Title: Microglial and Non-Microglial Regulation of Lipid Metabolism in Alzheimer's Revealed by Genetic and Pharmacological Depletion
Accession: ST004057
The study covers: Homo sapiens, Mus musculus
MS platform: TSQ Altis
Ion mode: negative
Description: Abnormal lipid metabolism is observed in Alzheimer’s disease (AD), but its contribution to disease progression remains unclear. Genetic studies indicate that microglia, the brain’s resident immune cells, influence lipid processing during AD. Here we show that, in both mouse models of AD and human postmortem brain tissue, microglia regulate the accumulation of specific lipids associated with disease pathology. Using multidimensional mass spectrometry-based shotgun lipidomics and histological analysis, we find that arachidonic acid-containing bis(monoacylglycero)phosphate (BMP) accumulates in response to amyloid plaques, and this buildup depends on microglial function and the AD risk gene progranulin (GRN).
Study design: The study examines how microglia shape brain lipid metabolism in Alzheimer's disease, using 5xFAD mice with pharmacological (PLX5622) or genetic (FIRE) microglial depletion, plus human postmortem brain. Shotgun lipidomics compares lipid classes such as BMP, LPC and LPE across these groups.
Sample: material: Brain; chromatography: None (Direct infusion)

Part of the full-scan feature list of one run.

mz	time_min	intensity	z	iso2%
701.7	0.04	3.2e4	-	-
816.2	0.05	4.0e4	-	-
814.7	0.07	2.9e4	-	-
937.6	0.07	2.9e4	-	-
732.5	0.07	1.6e4	-	-
741.7	0.07	1.5e4	-	-
735.0	0.09	3.2e4	-	-
874.2	0.09	2.9e4	-	-
979.4	0.09	2.4e4	1	-
648.4	0.09	1.7e4	-	-
659.4	0.11	3.5e4	-	-
956.2	0.11	1.8e4	-	-
750.1	0.12	6.6e4	-	-
819.9	0.12	3.7e4	-	-
732.9	0.12	3.0e4	-	-
687.8	0.13	5.2e4	-	-
817.0	0.13	4.4e4	1	-
612.5	0.13	3.0e4	-	-
956.7	0.13	2.8e4	-	-
869.6	0.13	2.0e4	-	-
997.9	0.13	1.0e4	-	-
778.2	0.15	3.9e4	1	-
852.1	0.15	2.9e4	-	-
973.0	0.15	2.8e4	-	-
631.9	0.15	2.3e4	-	-
888.5	0.16	1.2e5	-	-
887.5	0.16	1.2e5	-	-
944.6	0.16	7.0e4	-	-
850.4	0.16	5.8e4	-	-
936.6	0.16	5.7e4	-	-
812.6	0.16	5.0e4	-	-
602.6	0.16	4.5e4	-	-
621.1	0.16	4.2e4	-	-
916.5	0.16	3.7e4	-	-
991.2	0.16	2.9e4	-	-
716.1	0.16	2.8e4	-	-
963.4	0.16	2.7e4	-	-
623.8	0.16	2.4e4	-	-
946.5	0.16	1.8e4	-	-
989.9	0.16	1.5e4	-	-
